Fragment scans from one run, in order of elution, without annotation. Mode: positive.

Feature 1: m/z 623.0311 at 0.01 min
125.990(80) | 188.004(91) | 247.929(91) | 248.985(76) | 269.935(143)
288.012(94) | 289.940(105) | 290.935(91) | 309.956(97) | 329.952(133)
331.956(101) | 351.962(107) | 352.946(137) | 353.957(133) | 373.960(155)
393.970(299) | 395.963(102) | 413.974(193) | 414.970(162) | 415.965(130)
431.998(87) | 455.986(104) | 456.997(72) | 475.991(204) | 477.985(533)
494.000(79) | 537.993(71) | 540.006(1000) | 541.012(114) | 542.017(69)
558.012(420) | 559.031(118) | 602.021(79) | 620.187(137) | 621.391(107)
623.029(802)

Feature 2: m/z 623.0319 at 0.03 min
204.971(68) | 226.981(89) | 245.930(75) | 269.944(111) | 270.979(91)
274.930(89) | 285.960(68) | 287.945(104) | 288.935(88) | 289.944(155)
290.927(122) | 291.938(118) | 313.957(103) | 331.954(63) | 351.963(134)
352.949(159) | 393.969(150) | 395.966(93) | 413.983(226) | 415.974(114)
434.963(127) | 455.991(245) | 457.988(155) | 475.993(306) | 477.990(331)
478.985(67) | 539.190(88) | 540.004(930) | 541.016(116) | 558.019(251)
559.018(182) | 623.034(1000)

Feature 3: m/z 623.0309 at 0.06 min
105.991(73) | 212.917(73) | 228.980(71) | 238.737(75) | 248.920(65)
269.943(61) | 270.983(65) | 274.938(77) | 287.944(72) | 289.939(90)
290.011(65) | 290.925(110) | 312.010(63) | 331.952(202) | 332.937(74)
336.949(67) | 353.957(112) | 393.969(125) | 394.987(71) | 411.977(152)
413.981(84) | 414.970(65) | 415.974(89) | 417.965(62) | 455.981(185)
457.978(128) | 475.999(141) | 477.993(281) | 478.050(81) | 540.006(1000)
541.017(83) | 558.013(298) | 559.019(79) | 560.090(81) | 618.582(82)
623.030(818)

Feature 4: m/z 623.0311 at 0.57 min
120.009(83) | 137.083(78) | 168.002(115) | 185.002(80) | 287.947(95)
289.945(115) | 291.932(104) | 306.942(82) | 309.955(88) | 311.944(93)
331.970(187) | 334.980(78) | 351.958(80) | 353.947(137) | 354.937(109)
393.044(84) | 393.972(291) | 395.967(79) | 413.975(147) | 414.047(118)
414.970(122) | 415.978(252) | 416.965(90) | 417.980(79) | 455.986(212)
456.988(97) | 457.964(72) | 475.997(317) | 477.989(420) | 519.996(119)
540.004(1000) | 541.010(218) | 541.588(86) | 558.016(403) | 559.019(144)
623.031(871)

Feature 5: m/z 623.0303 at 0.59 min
99.996(81) | 101.989(81) | 202.974(81) | 209.039(88) | 226.921(88)
245.946(136) | 246.911(83) | 287.952(140) | 288.942(90) | 289.945(146)
291.935(126) | 292.921(152) | 296.881(86) | 331.958(117) | 349.964(113)
371.973(86) | 391.980(108) | 393.973(211) | 395.965(144) | 395.992(154)
413.979(141) | 414.743(90) | 415.974(140) | 455.981(343) | 457.986(99)
475.994(170) | 477.987(428) | 478.993(95) | 487.414(89) | 496.001(93)
519.991(90) | 540.005(1000) | 541.005(109) | 558.016(344) | 559.023(141)
623.032(857)

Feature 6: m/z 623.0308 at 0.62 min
191.957(52) | 204.981(76) | 245.936(59) | 246.946(52) | 250.973(52)
269.946(55) | 291.937(52) | 309.913(61) | 311.948(84) | 329.960(59)
333.962(42) | 351.961(56) | 353.954(44) | 371.965(102) | 373.963(43)
375.841(51) | 393.967(48) | 394.974(51) | 395.961(81) | 413.977(139)
415.973(88) | 417.021(59) | 455.988(199) | 457.984(55) | 475.995(177)
477.988(216) | 478.974(59) | 494.005(76) | 525.191(48) | 530.029(51)
540.007(495) | 541.006(142) | 542.013(56) | 558.017(194) | 559.021(65)
623.031(1000)

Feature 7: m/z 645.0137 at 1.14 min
335.840(636) | 345.426(667) | 348.978(424) | 434.071(470) | 434.908(682)
447.068(546) | 476.852(606) | 512.850(485) | 518.832(485) | 526.749(455)
539.689(712) | 552.197(515) | 554.900(758) | 565.386(879) | 582.981(409)
602.719(606) | 626.137(667) | 634.747(455) | 639.308(833) | 643.234(485)
645.021(1000)

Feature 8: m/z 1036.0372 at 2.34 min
65.947(177) | 115.036(474) | 116.932(112) | 413.261(99) | 414.277(85)
487.743(58) | 675.651(83) | 752.846(85) | 773.676(108) | 829.847(119)
843.093(119) | 870.856(56) | 884.719(94) | 943.484(56) | 943.990(1000)
944.985(252) | 946.019(72) | 947.016(52)

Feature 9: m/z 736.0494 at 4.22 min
116.042(106) | 198.866(113) | 295.041(78) | 368.105(91) | 377.987(84)
378.130(115) | 389.101(109) | 400.822(146) | 412.693(93) | 420.768(149)
474.138(100) | 517.211(84) | 519.878(80) | 548.791(106) | 553.898(64)
554.923(80) | 572.950(151) | 580.062(95) | 592.954(80) | 610.787(73)
612.754(111) | 627.969(124) | 636.917(71) | 638.528(137) | 640.922(75)
642.125(129) | 644.013(1000) | 644.091(129) | 644.136(113) | 645.008(149)
645.080(93) | 647.015(133) | 657.983(67) | 692.972(91) | 700.664(82)
712.660(124)

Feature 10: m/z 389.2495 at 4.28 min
98.973(123) | 131.002(168) | 149.023(1000) | 150.025(289) | 166.978(106)
167.919(95) | 176.940(123) | 182.834(112) | 183.119(90) | 188.957(98)
190.967(115) | 206.835(84) | 208.881(120) | 218.940(73) | 233.978(132)
251.152(132) | 263.140(98) | 315.085(101) | 320.169(78) | 331.215(118)
336.141(210) | 387.213(123) | 389.247(563)

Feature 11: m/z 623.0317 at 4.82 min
125.993(304) | 131.005(103) | 200.898(104) | 225.940(125) | 247.938(132)
270.990(179) | 287.951(141) | 288.935(137) | 289.940(146) | 290.927(125)
292.914(165) | 329.953(132) | 331.004(128) | 333.978(128) | 349.963(123)
352.962(112) | 356.966(132) | 371.976(115) | 393.976(156) | 395.980(126)
413.977(178) | 415.972(168) | 436.331(119) | 443.004(115) | 455.988(181)
460.943(104) | 475.997(364) | 477.990(425) | 490.922(108) | 540.004(974)
541.019(108) | 543.014(117) | 558.018(410) | 575.556(104) | 602.029(117)
623.029(1000)

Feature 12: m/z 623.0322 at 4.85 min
105.983(126) | 110.075(120) | 125.991(126) | 204.137(115) | 247.937(120)
269.946(168) | 270.037(115) | 311.944(118) | 314.951(137) | 317.032(115)
331.954(191) | 332.943(132) | 337.108(170) | 351.961(202) | 354.974(120)
393.969(323) | 395.973(120) | 397.744(118) | 409.171(132) | 413.973(160)
455.989(393) | 457.981(286) | 475.987(286) | 476.027(214) | 476.990(124)
477.994(437) | 514.403(115) | 519.995(164) | 528.941(118) | 540.003(976)
542.027(151) | 558.021(399) | 559.021(189) | 583.034(141) | 588.335(118)
623.033(1000)

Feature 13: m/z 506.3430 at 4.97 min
110.040(373) | 131.000(597) | 139.005(523) | 167.991(896) | 171.035(806)
192.065(358) | 248.808(493) | 250.853(358) | 255.001(343) | 260.997(806)
278.882(523) | 284.008(642) | 298.915(672) | 302.142(747) | 304.873(627)
306.934(463) | 321.946(493) | 331.207(776) | 339.206(552) | 347.872(388)
374.905(926) | 381.415(791) | 408.849(657) | 413.270(702) | 413.375(702)
432.882(672) | 447.286(388) | 485.300(507) | 487.787(1000) | 491.420(881)
504.818(463) | 506.340(806)

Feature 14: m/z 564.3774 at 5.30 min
84.920(232) | 181.126(266) | 229.088(161) | 245.174(185) | 282.970(251)
302.984(242) | 313.056(251) | 327.189(119) | 362.406(156) | 363.902(284)
380.918(247) | 382.736(171) | 388.866(180) | 391.131(119) | 399.911(218)
402.986(114) | 410.837(251) | 424.130(171) | 431.882(185) | 449.028(223)
475.051(209) | 491.023(114) | 562.789(242) | 564.380(1000)

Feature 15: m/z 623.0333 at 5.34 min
112.995(141) | 125.994(133) | 170.970(248) | 173.129(123) | 188.957(135)
228.907(127) | 247.927(135) | 248.980(127) | 262.963(145) | 289.939(157)
291.933(218) | 311.005(131) | 329.955(123) | 331.951(236) | 340.008(135)
351.960(133) | 353.958(173) | 354.009(151) | 371.963(214) | 373.964(226)
391.965(163) | 393.968(319) | 411.993(145) | 413.979(167) | 415.974(319)
420.837(183) | 431.395(127) | 455.990(462) | 457.991(135) | 475.997(232)
477.989(363) | 540.007(910) | 541.003(171) | 558.012(563) | 621.529(123)
623.031(1000)

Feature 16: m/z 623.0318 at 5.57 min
123.021(143) | 125.993(147) | 176.084(126) | 184.078(128) | 187.136(126)
206.969(210) | 245.835(128) | 246.989(132) | 268.947(156) | 288.988(132)
309.956(126) | 331.954(251) | 351.957(177) | 352.941(149) | 373.972(141)
393.968(340) | 413.980(221) | 415.973(160) | 416.946(162) | 417.066(134)
435.326(182) | 435.982(167) | 455.988(217) | 475.992(219) | 477.988(435)
478.111(134) | 478.990(156) | 494.007(136) | 540.004(1000) | 541.002(212)
551.589(149) | 558.023(394) | 602.015(253) | 621.323(160) | 621.417(892)
623.035(991)

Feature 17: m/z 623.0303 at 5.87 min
125.994(124) | 190.954(158) | 227.097(120) | 228.946(128) | 259.013(114)
287.952(152) | 290.935(122) | 291.937(128) | 311.949(152) | 329.960(122)
331.950(161) | 332.003(132) | 333.011(124) | 334.951(163) | 373.017(126)
373.973(134) | 376.936(116) | 393.973(325) | 413.982(185) | 414.981(130)
455.983(420) | 457.972(179) | 476.000(429) | 477.989(447) | 495.991(175)
498.966(128) | 537.091(154) | 540.004(1000) | 540.307(142) | 558.016(670)
559.017(128) | 559.029(138) | 560.015(116) | 565.967(134) | 621.429(124)
623.030(858)

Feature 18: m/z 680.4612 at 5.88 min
84.081(198) | 85.099(198) | 129.098(177) | 133.035(157) | 157.048(157)
163.994(154) | 200.182(259) | 248.052(140) | 264.267(212) | 284.182(119)
308.755(194) | 308.804(140) | 310.150(171) | 378.238(143) | 382.265(164)
400.941(123) | 405.231(157) | 411.946(136) | 435.173(126) | 439.150(119)
448.990(113) | 474.852(116) | 482.218(160) | 484.421(119) | 488.375(174)
535.954(136) | 543.286(119) | 569.092(164) | 579.812(177) | 582.947(133)
583.062(133) | 596.147(188) | 622.034(109) | 664.474(113) | 677.481(113)
680.461(1000)

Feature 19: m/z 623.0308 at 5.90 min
99.992(134) | 109.116(136) | 123.996(128) | 189.974(134) | 224.984(130)
241.024(140) | 254.931(130) | 262.889(113) | 267.937(120) | 285.956(132)
287.950(151) | 312.936(138) | 329.947(120) | 331.955(115) | 332.014(113)
353.959(134) | 370.967(128) | 378.300(122) | 395.962(124) | 413.983(237)
415.977(258) | 430.471(130) | 455.981(192) | 456.988(115) | 475.990(165)
477.990(270) | 478.050(115) | 500.909(136) | 524.661(117) | 538.036(159)
540.005(961) | 541.007(266) | 543.968(117) | 558.016(414) | 596.424(120)
623.034(1000)

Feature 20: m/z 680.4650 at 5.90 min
79.991(343) | 80.946(237) | 193.006(320) | 272.105(349) | 274.017(237)
276.818(183) | 287.132(249) | 295.164(260) | 314.937(254) | 338.891(272)
346.705(219) | 346.860(391) | 348.970(172) | 349.026(219) | 407.014(172)
428.666(260) | 443.150(160) | 451.791(260) | 452.341(189) | 468.751(231)
472.723(178) | 495.168(207) | 503.974(438) | 512.786(302) | 520.716(160)
531.009(260) | 552.901(290) | 553.107(219) | 554.239(237) | 574.998(249)
593.021(189) | 609.108(231) | 617.087(320) | 620.880(260) | 622.026(189)
680.457(1000)

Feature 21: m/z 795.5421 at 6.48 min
80.948(91) | 117.089(60) | 140.069(88) | 155.067(98) | 199.160(76)
200.898(108) | 224.952(76) | 233.183(65) | 287.257(41) | 323.164(110)
325.932(62) | 378.896(77) | 417.224(98) | 420.748(69) | 429.119(83)
429.177(76) | 439.230(102) | 467.865(55) | 500.780(72) | 503.306(74)
559.559(93) | 585.446(43) | 612.262(50) | 613.025(55) | 623.012(41)
650.413(59) | 659.590(84) | 664.829(53) | 674.918(79) | 694.999(57)
717.023(64) | 721.010(108) | 739.462(45) | 741.074(50) | 793.049(57)
795.542(1000)

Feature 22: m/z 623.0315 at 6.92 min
127.026(107) | 145.995(102) | 166.975(137) | 245.934(105) | 248.911(109)
260.281(131) | 264.269(107) | 269.077(113) | 269.968(107) | 270.978(115)
291.936(220) | 292.927(102) | 307.960(105) | 311.949(102) | 331.004(120)
331.961(159) | 349.735(122) | 369.314(107) | 371.969(140) | 393.967(277)
396.971(129) | 408.913(107) | 413.989(113) | 415.974(253) | 416.965(216)
426.680(122) | 455.988(159) | 456.073(126) | 474.129(118) | 475.997(248)
477.991(183) | 539.868(113) | 540.008(710) | 540.108(102) | 558.017(281)
623.027(1000)

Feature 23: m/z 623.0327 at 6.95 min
77.991(76) | 92.906(95) | 99.994(67) | 166.981(66) | 186.959(63)
201.973(84) | 204.970(65) | 208.959(75) | 227.925(63) | 248.877(64)
267.941(73) | 269.936(62) | 274.928(67) | 289.948(91) | 290.007(83)
291.938(127) | 292.936(65) | 311.037(63) | 331.949(115) | 393.971(134)
413.981(106) | 414.079(63) | 415.967(148) | 416.944(77) | 426.903(63)
457.996(63) | 475.993(72) | 477.990(298) | 478.985(76) | 540.006(622)
540.104(70) | 541.011(112) | 558.016(230) | 559.037(109) | 603.021(92)
623.031(1000)

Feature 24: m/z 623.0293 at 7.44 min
172.988(133) | 186.131(169) | 188.010(133) | 204.972(207) | 245.939(143)
254.741(136) | 273.984(138) | 283.251(138) | 290.934(161) | 291.864(143)
295.126(138) | 302.846(146) | 321.002(133) | 329.954(130) | 336.947(130)
349.962(228) | 393.975(286) | 394.053(136) | 411.974(141) | 413.974(358)
415.909(133) | 415.981(194) | 427.284(136) | 455.986(243) | 475.987(233)
477.987(294) | 495.989(133) | 519.998(156) | 540.006(1000) | 541.008(251)
543.421(138) | 549.476(141) | 558.018(251) | 559.022(225) | 560.867(141)
623.033(974)

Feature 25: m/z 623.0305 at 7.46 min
140.903(109) | 168.005(143) | 183.984(113) | 205.961(123) | 246.924(109)
287.946(176) | 288.930(240) | 289.940(131) | 290.927(127) | 309.969(125)
310.995(125) | 329.960(135) | 331.949(188) | 353.956(212) | 370.308(135)
372.949(125) | 378.022(137) | 393.972(206) | 401.698(125) | 413.970(218)
432.011(156) | 455.992(206) | 466.250(113) | 475.992(186) | 477.987(527)
478.520(125) | 478.994(125) | 528.945(111) | 540.004(679) | 540.062(129)
541.010(170) | 558.008(182) | 558.995(117) | 620.425(115) | 621.064(119)
623.031(1000)

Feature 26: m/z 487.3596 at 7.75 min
147.114(114) | 193.097(110) | 258.955(96) | 264.257(117) | 275.042(87)
287.203(141) | 357.924(83) | 369.242(123) | 442.757(132) | 465.744(123)
485.301(52) | 487.360(1000)

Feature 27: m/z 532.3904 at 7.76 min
96.927(340) | 105.035(476) | 169.034(252) | 177.088(320) | 180.899(286)
182.947(279) | 189.017(245) | 208.896(347) | 217.150(238) | 232.073(279)
289.150(313) | 309.240(327) | 313.105(238) | 320.155(415) | 338.021(306)
413.266(170) | 444.880(163) | 455.275(279) | 473.164(320) | 529.243(259)
530.176(381) | 530.396(306) | 530.529(320) | 532.389(1000)

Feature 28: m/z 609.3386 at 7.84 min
98.961(100) | 134.996(72) | 171.095(89) | 191.122(84) | 208.101(107)
243.292(78) | 244.071(61) | 256.817(75) | 264.164(45) | 267.265(62)
271.149(88) | 301.154(64) | 304.953(59) | 307.085(51) | 340.295(92)
351.217(43) | 376.914(43) | 391.210(49) | 427.396(73) | 431.148(80)
448.031(64) | 448.292(67) | 475.195(54) | 492.223(43) | 493.905(48)
566.848(94) | 573.055(53) | 593.288(81) | 606.737(81) | 609.341(1000)

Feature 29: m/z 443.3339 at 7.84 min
131.974(162) | 142.946(150) | 153.915(101) | 180.958(128) | 185.097(174)
200.186(107) | 218.079(80) | 230.187(162) | 244.994(190) | 251.108(205)
270.158(135) | 289.796(147) | 313.208(107) | 351.023(104) | 409.039(165)
443.333(1000)

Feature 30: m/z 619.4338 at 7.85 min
93.069(299) | 125.134(327) | 133.086(256) | 145.997(275) | 184.083(232)
188.010(251) | 206.084(265) | 230.927(228) | 232.091(256) | 246.961(246)
252.263(228) | 264.269(228) | 270.939(322) | 289.942(237) | 290.927(275)
291.178(213) | 291.928(308) | 292.924(228) | 336.299(303) | 353.958(294)
373.956(294) | 375.110(318) | 393.969(498) | 395.148(223) | 404.892(218)
415.979(299) | 426.020(228) | 426.427(228) | 455.988(365) | 475.998(559)
477.980(801) | 483.359(218) | 528.534(242) | 540.007(1000) | 550.735(251)
619.438(592)

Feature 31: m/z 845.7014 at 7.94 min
118.093(116) | 145.085(187) | 184.072(1000) | 185.076(145) | 186.123(142)
196.864(152) | 209.019(133) | 242.109(149) | 263.221(173) | 295.960(130)
332.094(107) | 341.297(104) | 352.287(123) | 412.822(118) | 443.946(116)
538.327(135) | 542.560(111) | 551.496(126) | 579.138(147) | 594.257(109)
607.001(111) | 609.354(126) | 629.389(111) | 657.657(102) | 659.024(123)
661.378(121) | 661.615(220) | 662.626(128) | 664.511(111) | 666.488(325)
705.640(102) | 726.559(111) | 769.000(102) | 786.507(121) | 793.547(116)
808.006(277)

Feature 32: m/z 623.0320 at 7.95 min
96.079(146) | 97.105(200) | 125.991(146) | 129.022(136) | 176.066(146)
187.969(141) | 217.120(134) | 227.958(158) | 230.061(146) | 247.921(131)
248.977(144) | 289.745(151) | 292.000(131) | 309.937(161) | 331.948(158)
333.995(134) | 370.963(134) | 374.974(141) | 379.163(168) | 391.989(153)
413.981(341) | 414.962(139) | 415.969(161) | 431.082(136) | 434.009(136)
475.998(353) | 477.988(467) | 478.997(136) | 540.004(718) | 541.016(214)
558.012(280) | 558.239(146) | 573.355(156) | 619.422(214) | 620.455(180)
623.029(1000)

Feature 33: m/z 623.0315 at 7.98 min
127.992(127) | 159.075(145) | 184.100(132) | 186.962(149) | 187.003(119)
190.965(108) | 247.246(136) | 264.265(186) | 268.993(121) | 269.982(158)
270.930(119) | 283.262(132) | 287.952(121) | 333.959(194) | 335.941(121)
343.227(110) | 353.960(112) | 360.902(114) | 393.966(257) | 395.270(149)
415.971(186) | 439.013(112) | 455.984(168) | 457.008(114) | 457.987(227)
473.532(138) | 477.992(313) | 478.081(194) | 496.036(138) | 539.997(1000)
541.029(119) | 558.022(110) | 558.084(149) | 620.435(112) | 621.411(114)
623.035(773)

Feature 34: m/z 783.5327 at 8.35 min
53.053(95) | 110.071(129) | 113.133(149) | 178.910(84) | 184.074(1000)
185.078(144) | 294.304(115) | 313.278(120) | 397.950(109) | 407.845(84)
419.253(100) | 434.684(78) | 507.202(106) | 543.491(111) | 552.995(131)
566.545(82) | 573.926(113) | 589.513(95) | 595.901(75) | 598.555(144)
605.313(89) | 620.351(69) | 645.611(89) | 657.448(142) | 666.483(160)
667.497(75) | 679.983(98) | 687.631(115) | 688.615(86) | 723.553(75)
724.490(75) | 724.548(75) | 725.555(142) | 726.571(89) | 780.537(93)
781.601(89)

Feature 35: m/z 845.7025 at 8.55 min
124.998(135) | 134.074(131) | 149.042(126) | 175.012(111) | 184.072(1000)
184.105(126) | 185.073(193) | 185.107(171) | 186.080(160) | 186.099(102)
203.135(113) | 205.098(164) | 263.234(104) | 351.314(153) | 393.316(100)
401.037(124) | 406.353(115) | 439.405(109) | 523.524(98) | 560.255(106)
589.667(104) | 591.537(124) | 602.518(117) | 659.611(102) | 661.613(370)
662.596(111) | 666.479(102) | 667.476(208) | 668.139(133) | 678.957(122)
725.534(120) | 727.582(129) | 792.618(95) | 808.003(164) | 810.447(124)
832.679(115)

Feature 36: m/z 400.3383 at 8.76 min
97.957(170) | 99.093(163) | 118.085(110) | 119.954(200) | 144.111(210)
156.145(140) | 169.187(177) | 184.075(1000) | 186.166(203) | 202.108(210)
203.050(183) | 206.098(130) | 211.114(177) | 234.015(187) | 242.075(150)
245.218(197) | 246.883(163) | 264.264(333) | 265.266(177) | 271.120(190)
296.292(163) | 300.135(160) | 316.032(140) | 333.178(207) | 339.060(170)
343.121(140) | 345.344(107) | 347.301(200) | 357.120(150) | 365.307(130)
383.331(173) | 384.321(227) | 385.147(207) | 392.225(143) | 398.156(117)
398.192(130)

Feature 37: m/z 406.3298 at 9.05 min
72.920(46) | 97.103(152) | 115.074(95) | 123.121(119) | 123.872(139)
125.003(77) | 184.072(1000) | 185.078(93) | 185.882(93) | 191.985(51)
196.936(59) | 202.100(91) | 209.042(117) | 221.140(57) | 255.160(55)
264.265(654) | 265.040(44) | 265.280(108) | 281.301(117) | 311.191(90)
335.031(69) | 342.226(95) | 345.005(80) | 353.355(60) | 360.326(196)
361.328(86) | 362.100(79) | 362.330(88) | 367.239(60) | 381.710(48)
404.264(93)

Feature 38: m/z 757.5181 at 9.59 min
117.090(69) | 117.110(48) | 156.951(41) | 157.106(44) | 175.136(69)
184.073(1000) | 185.075(67) | 186.122(43) | 215.147(40) | 233.172(40)
273.181(42) | 313.193(53) | 447.316(42) | 661.603(80) | 662.625(54)
755.539(55) | 757.526(82)

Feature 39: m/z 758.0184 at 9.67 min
80.891(69) | 117.091(113) | 124.998(60) | 138.995(65) | 145.089(66)
164.015(56) | 175.132(135) | 176.134(50) | 182.864(63) | 184.073(1000)
184.107(61) | 185.077(63) | 186.122(96) | 215.148(77) | 233.168(121)
235.178(95) | 244.165(183) | 253.040(51) | 297.799(68) | 302.217(56)
306.277(52) | 331.236(52) | 390.774(55) | 566.526(54) | 574.822(51)
577.513(52) | 618.553(68) | 620.455(53) | 657.581(90) | 661.598(57)
661.691(76) | 730.779(59) | 754.536(66) | 755.046(70) | 755.545(63)
755.647(59)

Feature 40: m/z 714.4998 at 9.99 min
87.046(497) | 117.092(231) | 118.093(121) | 145.089(103) | 146.098(117)
175.137(101) | 184.071(441) | 184.097(101) | 200.119(204) | 203.126(400)
204.131(122) | 205.137(94) | 229.137(186) | 233.176(94) | 234.176(115)
261.168(186) | 263.243(104) | 313.186(121) | 319.207(115) | 377.268(119)
384.831(97) | 407.299(106) | 429.284(99) | 488.322(90) | 513.209(99)
525.923(104) | 575.500(663) | 576.505(168) | 577.515(1000) | 578.524(106)
579.520(126) | 589.348(114) | 649.439(94) | 662.452(99) | 711.750(101)
714.510(110)

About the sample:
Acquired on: maXis
Run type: blank
Data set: CF Strains ASM Media
